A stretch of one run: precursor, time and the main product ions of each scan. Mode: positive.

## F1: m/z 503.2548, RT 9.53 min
56.0505 (7), 61.0115 (2), 70.0660 (59), 86.0972 (2), 104.0535 (37), 110.0720 (2), 126.0553 (1), 152.0821 (1), 180.0777 (3), 183.1498 (2), 212.1039 (2), 229.1008 (1), 229.1553 (100), 257.0964 (5), 293.1614 (2), 360.1960 (5)

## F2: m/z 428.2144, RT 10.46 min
70.0660 (100), 71.0693 (2), 72.0817 (14), 169.1341 (5), 171.1134 (3), 171.1497 (1), 197.1291 (8), 199.1083 (5), 199.1446 (1), 263.1397 (12), 280.1661 (3), 296.1976 (5), 298.1768 (9), 360.1927 (5), 369.2505 (2), 379.2350 (1), 395.2665 (2), 397.2455 (7), 398.2491 (1)

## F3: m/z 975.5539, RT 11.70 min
70.0660 (7), 134.1168 (5), 213.8076 (6), 217.1335 (5), 272.1892 (5), 360.3206 (6), 388.9608 (5), 473.2762 (8), 671.3746 (19), 715.4016 (10), 818.4393 (24), 862.4681 (47), 931.5245 (8), 957.5338 (6), 975.5540 (100)

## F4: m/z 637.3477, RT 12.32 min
70.0661 (16), 109.9421 (3), 116.0709 (4), 120.9191 (4), 132.0424 (16), 150.0266 (4), 172.0739 (20), 174.0265 (3), 204.0997 (5), 223.1179 (4), 229.1558 (3), 244.0951 (7), 328.1530 (5), 344.0744 (3), 414.2265 (22), 437.2173 (4), 527.4635 (3), 552.1298 (4), 619.3359 (15), 637.3477 (100)

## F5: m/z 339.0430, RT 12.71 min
56.9657 (14), 93.0705 (1), 98.9761 (1), 119.0860 (1), 130.9839 (4), 147.1173 (1), 148.9947 (10), 157.1015 (1), 159.1170 (1), 167.0052 (4), 279.0218 (9), 281.0003 (4), 297.0324 (100), 299.0117 (13), 315.0430 (37), 317.0231 (5), 339.0428 (20)

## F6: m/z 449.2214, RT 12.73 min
112.9917 (8), 157.0177 (9), 167.0388 (7), 175.0286 (3), 181.0542 (10), 183.0338 (3), 183.0703 (3), 199.0646 (6), 201.0435 (3), 221.0854 (28), 239.0961 (100), 247.1015 (7), 257.1068 (23), 265.1115 (18), 289.1474 (3), 301.1476 (5), 327.1641 (2), 345.1747 (63), 363.1850 (3), 405.1959 (8), 431.2115 (10), 449.2236 (4)

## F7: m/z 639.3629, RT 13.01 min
68.0220 (4), 70.0660 (11), 118.0234 (5), 132.0424 (6), 137.0899 (5), 155.8783 (6), 158.8920 (5), 204.1000 (9), 234.9062 (5), 246.9433 (5), 282.0968 (5), 360.3244 (5), 360.3543 (5), 398.2298 (7), 416.2419 (32), 437.1960 (5), 440.2422 (8), 525.0247 (6), 597.8623 (6), 621.3509 (12), 639.3636 (100)

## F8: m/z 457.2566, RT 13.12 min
69.0139 (5), 70.0661 (14), 86.0974 (6), 174.0801 (7), 259.0944 (23), 263.1618 (8), 285.7545 (7), 302.6694 (6), 331.2280 (6), 347.1822 (6), 457.2576 (100)

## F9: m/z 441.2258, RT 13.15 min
58.9832 (1), 70.0659 (3), 76.8916 (1), 85.9693 (2), 155.0865 (2), 255.1952 (2), 266.1293 (9), 275.0903 (7), 290.1735 (3), 296.1033 (3), 342.3687 (2), 349.2109 (3), 364.2226 (2), 373.0217 (2), 382.2366 (11), 441.2263 (100)

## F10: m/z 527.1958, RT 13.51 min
56.9657 (17), 151.0068 (12), 169.0178 (31), 187.0284 (41), 207.0700 (48), 225.0805 (85), 229.0542 (16), 247.0648 (92), 251.0959 (10), 265.0756 (44), 301.1116 (42), 319.1226 (96), 337.1330 (14), 345.1382 (100), 363.1483 (26), 379.1579 (18), 397.1692 (22), 405.1754 (11), 409.2265 (13), 423.1873 (37), 439.1799 (48), 441.1969 (10)

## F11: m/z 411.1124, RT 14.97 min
56.9657 (2), 91.0550 (100), 93.9857 (2), 106.9885 (2), 131.0385 (3), 131.0651 (2), 149.0493 (4), 197.0126 (3), 206.1760 (2), 235.0643 (10), 253.0755 (55), 271.0862 (16), 279.0544 (26), 297.0652 (50), 319.7595 (2), 379.3152 (10), 411.1130 (25)

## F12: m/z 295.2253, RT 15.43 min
50.0756 (4), 65.8895 (5), 81.0708 (6), 98.9863 (6), 99.0811 (10), 114.8475 (6), 135.1170 (7), 156.9061 (6), 189.1291 (7), 277.2161 (11), 289.1254 (6), 295.2249 (100)

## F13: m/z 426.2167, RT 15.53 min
77.0165 (4), 124.0073 (12), 127.8654 (6), 142.0177 (33), 148.8773 (5), 160.0287 (12), 166.0179 (9), 184.0287 (100), 202.0394 (76), 204.0184 (32), 220.0493 (6), 222.0297 (10), 246.0286 (27), 260.1607 (6), 264.0396 (5), 285.2430 (33), 364.2166 (8), 383.3239 (6), 426.2164 (30)

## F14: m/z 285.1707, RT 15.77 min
57.0707 (1), 121.0140 (2), 137.0089 (11), 153.0038 (42), 155.0194 (24), 156.9987 (1), 171.0145 (100), 185.0301 (1), 219.0872 (8), 221.1030 (11), 237.0979 (39), 285.1699 (3)

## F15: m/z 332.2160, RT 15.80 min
58.0661 (32), 91.0550 (100), 167.0192 (1), 169.0352 (1), 170.0349 (1), 185.0301 (2), 186.0300 (1), 235.1184 (2), 236.1202 (4), 240.2692 (53), 300.1872 (2), 318.1989 (13)

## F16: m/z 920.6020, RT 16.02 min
79.0749 (2), 131.0933 (3), 137.0370 (3), 155.0112 (4), 188.7979 (3), 268.2641 (3), 287.2424 (3), 299.2588 (100), 322.9951 (3), 323.3771 (3), 377.8100 (3), 386.0919 (3), 422.2677 (15), 440.2786 (25), 546.4875 (3), 556.5237 (3), 693.1151 (3)

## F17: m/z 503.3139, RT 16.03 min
57.0707 (3), 58.0030 (4), 80.0243 (3), 84.9677 (4), 89.0604 (5), 90.8687 (4), 121.0654 (4), 181.1778 (3), 183.0334 (4), 366.3349 (4), 503.3148 (100)

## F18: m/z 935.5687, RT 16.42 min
80.8719 (5), 125.0354 (5), 265.7946 (6), 293.8791 (5), 310.8398 (5), 314.8141 (6), 320.2305 (25), 476.2215 (6), 481.2649 (37), 519.3271 (7), 594.3497 (13), 661.4525 (8), 727.5368 (6), 822.4839 (35), 926.5226 (7), 935.5699 (100)

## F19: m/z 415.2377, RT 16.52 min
57.9131 (3), 119.0862 (14), 126.0459 (3), 195.1915 (3), 202.0251 (3), 281.1794 (14), 299.1900 (100), 317.2008 (50), 355.2165 (7), 415.2371 (19)

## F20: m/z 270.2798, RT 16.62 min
57.0709 (9), 69.0348 (4), 71.0864 (29), 104.9931 (5), 105.9962 (4), 108.0325 (4), 158.1542 (42), 176.8318 (4), 220.7434 (4), 231.9067 (4), 251.2912 (4), 270.2798 (100)

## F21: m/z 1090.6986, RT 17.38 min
281.1847 (3), 320.2311 (5), 365.2533 (3), 375.2735 (2), 391.2691 (15), 392.2418 (1), 463.2541 (9), 477.3337 (1), 491.2873 (1), 495.2823 (1), 562.3261 (1), 569.4392 (1), 590.4158 (1), 608.3636 (1), 689.4830 (5), 721.4487 (25), 734.5054 (3), 760.5201 (11), 832.5060 (19), 892.5009 (1), 1090.7012 (100)

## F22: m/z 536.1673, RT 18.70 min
73.0477 (16), 91.0582 (12), 149.0453 (18), 167.0560 (31), 221.0850 (1), 223.0642 (7), 225.0435 (5), 239.0956 (8), 281.0518 (12), 283.0309 (5), 299.0625 (100), 344.9774 (12), 359.0300 (7), 415.0373 (13), 503.1079 (4)

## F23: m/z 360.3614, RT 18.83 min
51.9870 (1), 58.0661 (27), 70.0661 (7), 70.9731 (1), 83.0367 (1), 89.1051 (1), 91.0550 (57), 135.8848 (1), 148.9796 (1), 219.8062 (1), 245.1292 (1), 268.3009 (28), 360.3634 (100)

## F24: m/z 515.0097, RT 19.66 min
59.0832 (7), 77.1043 (7), 86.0359 (6), 103.9494 (6), 104.9929 (97), 129.9724 (6), 186.9958 (100), 189.8482 (6), 217.2691 (6), 268.9989 (84), 330.3979 (6), 473.1982 (8), 491.4500 (7)

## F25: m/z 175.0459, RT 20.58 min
98.9760 (3), 101.0090 (22), 116.9864 (2), 119.0195 (100), 133.0350 (4), 137.0299 (25), 151.0456 (1), 161.0299 (14), 161.0403 (3)

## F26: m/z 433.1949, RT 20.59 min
70.9177 (3), 77.9007 (3), 104.9930 (25), 186.9959 (19), 265.9750 (4), 274.9755 (6), 288.8141 (4), 298.2550 (4), 336.1810 (4), 369.1411 (9), 372.4556 (4), 373.1363 (15), 373.1722 (8), 387.1521 (94), 391.1468 (18), 391.1832 (83), 401.1672 (6), 403.8779 (4), 405.1627 (100), 405.1987 (16), 419.1752 (4), 423.1730 (4)

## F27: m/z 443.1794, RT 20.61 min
87.1165 (1), 87.8715 (1), 89.0211 (1), 117.8618 (1), 299.3314 (1), 323.3250 (1), 351.1288 (3), 369.1410 (23), 378.2845 (1), 387.1523 (100), 405.1631 (60), 415.1826 (6), 423.1733 (3), 429.1627 (1)

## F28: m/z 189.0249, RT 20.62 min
56.9657 (5), 98.9760 (100), 100.9916 (1), 116.9865 (55), 133.0351 (1), 134.9969 (24), 175.0090 (18), 175.0457 (4)

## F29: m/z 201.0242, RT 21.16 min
126.9873 (2), 130.9823 (9), 136.9314 (1), 144.9979 (100), 154.9419 (1), 155.0300 (5), 158.9634 (2), 159.0136 (2), 164.9528 (3), 168.9980 (16), 172.9527 (3), 187.0086 (81), 201.0246 (1)

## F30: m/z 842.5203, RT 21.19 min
62.0609 (8), 70.0659 (14), 80.0756 (6), 113.1512 (6), 115.0872 (5), 138.0843 (5), 149.0256 (6), 268.2646 (6), 299.2589 (100), 361.9756 (7), 370.2626 (6), 422.2666 (11), 424.9149 (7), 440.2790 (36), 642.0361 (8), 665.0966 (8)

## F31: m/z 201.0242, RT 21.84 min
86.0972 (2), 116.9668 (3), 126.9874 (2), 130.9823 (11), 140.9527 (2), 144.9979 (100), 158.9636 (2), 158.9771 (2), 160.9736 (2), 164.9530 (3), 168.9980 (21), 173.1290 (1), 187.0086 (94), 201.0243 (2)

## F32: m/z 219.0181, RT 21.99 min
87.8627 (2), 95.0498 (4), 98.9760 (100), 112.9186 (2), 116.9864 (51), 120.0815 (3), 132.9585 (4), 134.9969 (19), 141.0009 (8), 150.9691 (3), 158.9973 (3), 159.0240 (4), 177.0077 (12), 177.0342 (19), 186.9903 (2), 191.9719 (3)

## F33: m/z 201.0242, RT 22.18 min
80.9458 (1), 86.0972 (2), 116.9667 (3), 130.9823 (9), 140.9528 (1), 144.9978 (100), 158.9635 (3), 158.9772 (2), 160.9739 (2), 164.9529 (2), 168.9979 (16), 171.0139 (1), 183.0141 (1), 187.0085 (90)

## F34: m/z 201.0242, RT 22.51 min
116.9666 (2), 126.9871 (2), 130.9823 (9), 144.9979 (100), 158.9635 (1), 158.9773 (3), 164.9526 (2), 168.9980 (20), 183.0137 (1), 187.0087 (91), 201.0244 (1)

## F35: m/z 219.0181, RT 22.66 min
64.9466 (2), 77.0396 (2), 85.0888 (2), 95.0499 (3), 98.9760 (100), 101.9777 (2), 116.9864 (61), 132.9587 (7), 134.9970 (25), 141.0007 (7), 144.1141 (2), 150.9692 (2), 177.0075 (22), 177.0345 (14), 191.9719 (2), 195.0184 (8)

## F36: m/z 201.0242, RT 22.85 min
86.0972 (1), 116.9665 (3), 126.9872 (1), 130.9822 (8), 144.9979 (100), 158.9635 (3), 158.9772 (2), 164.9530 (4), 168.9980 (20), 187.0086 (97)

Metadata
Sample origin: Bacillus amyloliquefaciens
MS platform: Q Exactive
Preparation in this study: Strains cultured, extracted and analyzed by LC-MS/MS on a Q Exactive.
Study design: Soil bacterial isolates from a citizen-science antibiotic discovery project were grown and extracted for LC-MS/MS. The dataset was used to mine non-ribosomal peptides by matching spectra to genomes. Runs are one per strain plus blanks or controls, with no treatment groups.
Strain: GZYCT-4
Study: Tiny Earth JGI strains Batch 1
Repository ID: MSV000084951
